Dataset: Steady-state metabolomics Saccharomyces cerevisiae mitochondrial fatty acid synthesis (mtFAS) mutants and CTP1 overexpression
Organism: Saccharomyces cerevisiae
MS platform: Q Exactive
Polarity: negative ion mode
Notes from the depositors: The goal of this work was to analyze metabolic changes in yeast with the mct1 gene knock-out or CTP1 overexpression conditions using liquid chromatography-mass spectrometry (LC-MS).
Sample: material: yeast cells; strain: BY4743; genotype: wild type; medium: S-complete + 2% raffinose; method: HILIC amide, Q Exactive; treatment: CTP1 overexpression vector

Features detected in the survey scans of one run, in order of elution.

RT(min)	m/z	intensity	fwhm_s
10.70	516.157	2.7e6	9
10.71	387.115	1.4e6	13
10.71	468.121	2.0e6	10
10.72	106.041	4.2e6	2
10.73	146.040	2.4e6	3
10.73	87.009	2.0e6	20
10.73	252.063	1.5e6	8
10.74	146.038	1.3e6	4
10.74	270.073	2.4e6	8
10.74	297.083	1.4e6	11
10.75	231.099	4.5e6	15
10.75	600.299	3.7e6	14
10.75	146.040	3.6e6	3
10.75	483.116	3.4e6	11
10.76	168.028	2.7e6	21
10.76	227.961	3.4e6	25
10.76	386.969	2.3e6	12
10.77	267.011	6.1e6	15
10.78	510.144	1.6e6	12
10.78	263.071	2.9e6	18
10.78	106.041	2.4e6	1
10.79	633.098	1.8e6	9
10.80	133.018	6.9e6	7
10.80	176.057	1.7e6	18
10.80	215.115	1.4e6	13
10.81	472.149	7.1e6	35
10.81	146.065	1.4e6	2
10.82	146.065	2.7e6	1
10.82	184.971	2.2e6	24
10.83	146.040	6.9e6	5
10.83	308.992	5.6e6	13
10.83	499.076	2.7e6	11
10.83	337.023	2.5e6	11
10.83	248.078	2.3e6	13
10.83	158.046	1.8e6	20
10.85	146.065	3.1e6	2
10.85	473.153	1.6e6	18
10.86	245.971	6.7e6	24
10.86	368.959	1.5e6	8
10.87	297.022	6.4e6	18
